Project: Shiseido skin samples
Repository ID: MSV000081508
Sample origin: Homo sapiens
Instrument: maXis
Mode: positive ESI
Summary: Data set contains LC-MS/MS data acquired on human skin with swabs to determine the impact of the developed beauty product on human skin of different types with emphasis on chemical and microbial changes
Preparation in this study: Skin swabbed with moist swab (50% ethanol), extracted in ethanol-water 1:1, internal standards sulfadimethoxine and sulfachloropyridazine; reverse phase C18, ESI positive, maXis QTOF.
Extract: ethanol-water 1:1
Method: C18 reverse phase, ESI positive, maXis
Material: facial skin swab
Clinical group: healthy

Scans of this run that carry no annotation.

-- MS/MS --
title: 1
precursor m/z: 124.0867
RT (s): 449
         m/z       I(rel)
=========================
    109.9995            1
    124.0861          100

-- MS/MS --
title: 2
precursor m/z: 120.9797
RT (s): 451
         m/z       I(rel)
=========================
     79.5191           62
     84.9596          100
     99.6130            7
    102.9663           84

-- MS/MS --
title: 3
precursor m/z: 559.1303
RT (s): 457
         m/z       I(rel)
=========================
    133.0826            5
    230.0411            5
    245.0830            3
    256.8830            6
    282.8786            5
    290.0734            4
    292.9039            4
    300.8921            4
    312.3052            2
    329.0409            3
    340.8415            4
    357.0598            3
    372.0937            6
    372.8559            3
    382.1867            1
    383.0426            1
    426.4939            1
    451.8545            4
    471.3194            4
    473.2508            6
    512.9541            3
    556.5127            3
    557.3798            3
    557.4102            3
    559.1357          100

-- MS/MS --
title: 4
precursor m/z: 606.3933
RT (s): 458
         m/z       I(rel)
=========================
    117.0945            4
    177.1176            8
    235.0924            3
    283.1795            4
    294.2153            3
    296.9147            3
    310.2702            3
    311.2877            7
    314.8445            3
    342.4030            4
    352.1658            3
    352.3430            3
    375.2153            3
    387.1915            4
    391.8928            3
    413.2953            4
    421.2508            5
    423.9006            4
    424.8100            3
    443.2920            3
    461.2783            2
    474.3195            3
    484.1443            3
    516.3868            3
    532.8189            3
    558.7881            5
    584.7935            4
    588.7661            3
    602.7250            5
    603.3373            4
    603.4410            5
    603.8772            6
    606.3941          100

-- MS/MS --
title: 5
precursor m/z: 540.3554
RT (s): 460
         m/z       I(rel)
=========================
     89.0612            4
    117.0910            2
    133.0833            3
    141.1625            3
    177.1151            3
    221.1327            2
    250.9128            1
    261.1309            4
    287.1452            4
    321.9298            4
    416.7757            2
    441.2432            2
    465.3363            3
    478.9956            3
    484.7910            4
    508.4991            2
    525.2917            2
    529.3643            3
    530.3715            2
    537.3509            6
    537.8864            3
    540.3525          100

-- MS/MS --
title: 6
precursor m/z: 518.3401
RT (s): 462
         m/z       I(rel)
=========================
     89.0638            7
    133.0825            3
    155.1013            5
    205.2010            5
    241.2161            2
    248.1686            4
    248.9164            4
    293.1053            3
    298.1611            2
    311.2852            4
    333.1749            2
    357.3344            4
    388.2365            3
    389.9362            3
    395.8242            3
    448.7463            4
    452.8159            3
    472.7244            3
    482.2898            2
    498.4953            4
    507.4993           13
    509.9868            4
    510.5303            4
    514.9770            2
    515.3325            8
    515.3784            2
    515.8668            2
    515.9600            3
    516.3412            3
    516.5116            3
    518.3414          100

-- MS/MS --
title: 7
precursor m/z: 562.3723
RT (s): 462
         m/z       I(rel)
=========================
    189.1177            9
    215.0636           29
    222.9045           31
    239.1366           18
    257.8859           37
    266.0751           17
    309.2774          100
    310.2780           16
    323.1892           16
    348.8786           21
    378.2439           25
    381.1453           20
    389.8785            8
    420.8071           12
    421.2898            5
    433.9435           10
    435.2076           23
    452.7604           17
    469.8162           16
    470.8832           11
    478.7834           12
    480.3078           13
    496.7849           28
    501.7864           17
    547.4261           20
    559.1303           11
    559.3348            5
    559.3777           16
    559.8503           36
    559.8846           27
    560.1321           30
    560.3262           30
    562.3740           70

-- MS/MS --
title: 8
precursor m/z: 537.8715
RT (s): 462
         m/z       I(rel)
=========================
    197.1317          100
    197.2202           80
    221.1169           66
    225.2587           71
    290.8855           56
    353.1226           39
    383.3606           75
    461.3188           34
    466.7494           51
    480.9857           18
    493.2747           63
    499.7893           64
    528.4958           66
    530.8157           84

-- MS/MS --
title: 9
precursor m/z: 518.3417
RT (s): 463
         m/z       I(rel)
=========================
    175.0338            8
    183.1141            7
    189.0480            6
    230.9238            5
    286.1317           10
    293.1879            4
    322.7369            7
    338.8221            5
    349.1846            4
    361.9363            5
    381.2906            6
    392.7806            8
    462.7301            4
    480.4785            7
    491.8008            8
    497.8470            5
    498.8068            6
    499.0100            8
    501.3880            5
    507.3490            3
    509.9237            3
    510.0095           11
    515.3721            6
    516.4957            2
    518.3413          100

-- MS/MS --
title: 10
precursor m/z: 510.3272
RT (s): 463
         m/z       I(rel)
=========================
    103.0748           48
    112.0507           86
    134.0900           41
    166.0548           78
    189.0498           35
    211.2487           37
    253.0262           20
    273.1437           31
    275.9373           48
    283.2670          100
    303.8865           56
    319.9340           37
    366.3879           36
    377.4622           74
    385.9821           60
    396.2262           69
    399.6541           20
    411.9347           36
    435.7710           21
    437.2173           43
    445.9550           45
    451.5099           51
    498.4796           64
    507.4138           29
    507.4928           41
    507.9882           39

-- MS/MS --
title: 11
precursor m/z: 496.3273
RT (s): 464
         m/z       I(rel)
=========================
     85.0991            8
     95.1254            5
    113.1283            7
    124.1123            1
    174.1103            3
    177.1180           12
    213.0808           10
    230.9275            8
    293.8902            9
    300.8919            6
    315.2484            9
    339.2163            6
    350.9843            7
    373.2311            6
    377.1792            6
    417.2043            5
    419.2161            7
    421.2395            8
    422.4494            2
    433.8560            4
    458.7678            2
    475.8144           10
    478.8132            8
    493.3283            9
    493.8025            4
    493.8347            6
    496.3277          100

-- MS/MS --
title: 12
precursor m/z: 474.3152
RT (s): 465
         m/z       I(rel)
=========================
    113.1375           18
    133.0834            7
    171.0123           13
    177.1111           20
    221.1367           13
    245.0643           10
    283.2509            8
    309.2852            4
    317.2294           16
    321.1295            9
    332.8546            4
    333.1861            6
    343.4256            8
    379.3202           16
    384.1137           19
    398.3341            9
    429.9756           11
    450.8152           14
    453.8671           12
    454.0481           14
    454.7721           17
    463.3167            3
    463.8271           18
    464.3421           12
    471.2956            5
    471.8142           25
    474.3194          100

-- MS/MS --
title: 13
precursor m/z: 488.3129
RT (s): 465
         m/z       I(rel)
=========================
    107.0663           12
    137.1053           17
    218.8862           15
    247.1219           22
    250.9744           14
    262.8977           12
    283.2586           14
    284.3061           13
    376.7364            9
    394.8322            8
    426.7851           14
    427.7122            3
    439.8272            4
    439.9551           14
    452.3081           15
    456.3341            7
    486.3210           11
    488.3187          100

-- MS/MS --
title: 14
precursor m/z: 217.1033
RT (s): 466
         m/z       I(rel)
=========================
    174.9539            3
    176.1164           11
    191.1247            6
    198.9178           10
    217.1061          100

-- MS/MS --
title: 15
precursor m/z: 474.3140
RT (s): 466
         m/z       I(rel)
=========================
    344.8098           64
    390.2914           89
    429.2678           33
    454.9610          100

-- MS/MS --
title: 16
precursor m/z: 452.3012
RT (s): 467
         m/z       I(rel)
=========================
     89.0575            9
    118.9004            5
    177.1139           19
    184.9363            3
    239.1513           20
    254.1336           25
    334.1383           21
    334.9120            6
    381.8393           19
    392.1761           13
    414.8435           13
    417.9502           15
    426.8366           23
    432.8527           15
    452.3042          100

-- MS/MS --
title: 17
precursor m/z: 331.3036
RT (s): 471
         m/z       I(rel)
=========================
     95.0128           33
    121.0698            7
    167.0643            5
    253.2368           20
    258.8661           24
    261.8811            5
    263.0795           24
    307.1052           13
    309.9019           28
    311.3032           25
    313.2889           28
    331.3024          100

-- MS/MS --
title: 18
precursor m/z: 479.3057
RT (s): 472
         m/z       I(rel)
=========================
     99.1165           52
    199.0937           40
    309.2750           84
    339.1282           25
    351.3520           23
    361.1699           35
    367.2405           30
    438.8379           32
    460.7852           24
    461.3270           25
    476.8280           27
    477.4709           35
    479.3044          100

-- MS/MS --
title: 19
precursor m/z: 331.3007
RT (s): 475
         m/z       I(rel)
=========================
    111.0614           63
    131.0881           91
    295.1935           54
    308.1167          100
    308.8475           61
    313.2934           49
    313.9130           55

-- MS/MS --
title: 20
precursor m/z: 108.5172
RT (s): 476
         m/z       I(rel)
=========================
     86.5072           70
     88.0252          100

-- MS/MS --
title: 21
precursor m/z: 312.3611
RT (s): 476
         m/z       I(rel)
=========================
     99.1148            3
    121.1097            3
    184.8979            6
    209.1123            8
    276.8991            7
    312.3625          100

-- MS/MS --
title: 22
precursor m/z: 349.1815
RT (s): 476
         m/z       I(rel)
=========================
    160.9809           11
    174.0697            5
    259.2082            7
    291.8876            5
    313.2861            5
    331.2975           12
    332.3051            5
    333.3007            7
    341.0788            5
    347.2863           13
    349.1865          100

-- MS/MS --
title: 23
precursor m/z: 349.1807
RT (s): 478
         m/z       I(rel)
=========================
    200.9249            9
    219.0648           13
    300.8837           15
    302.8917            7
    316.7994            9
    331.2193           21
    331.3102           10
    349.1803          100

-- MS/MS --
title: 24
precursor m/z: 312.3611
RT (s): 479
         m/z       I(rel)
=========================
    218.9518            4
    248.9382            4
    272.1466            4
    276.8911           10
    285.7213            3
    294.9027            5
    312.3628          100

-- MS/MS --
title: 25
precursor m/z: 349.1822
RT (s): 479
         m/z       I(rel)
=========================
    156.9932           15
    256.8980            5
    266.8632           12
    282.2227            5
    288.8983           12
    295.8302           10
    308.9026           14
    327.0824           14
    331.3064           11
    349.1824          100

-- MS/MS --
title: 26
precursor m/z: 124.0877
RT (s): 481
         m/z       I(rel)
=========================
    107.0620           10
    124.0858          100

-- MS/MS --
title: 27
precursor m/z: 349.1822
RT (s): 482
         m/z       I(rel)
=========================
    218.8648            9
    251.0949            7
    251.2769           22
    301.8949            3
    331.3051           13
    332.2972           11
    347.2113           13
    349.1811          100

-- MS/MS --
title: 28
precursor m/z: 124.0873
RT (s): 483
         m/z       I(rel)
=========================
    123.0943           12
    124.0367           15
    124.0868          100

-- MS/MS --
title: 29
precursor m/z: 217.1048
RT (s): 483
         m/z       I(rel)
=========================
    152.9397           13
    200.9303            9
    217.1046          100

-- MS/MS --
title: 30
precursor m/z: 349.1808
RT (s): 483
         m/z       I(rel)
=========================
     83.0884           22
    320.8911            4
    331.2920           16
    332.3101           19
    333.3101           13
    347.2919           19
    349.1840          100
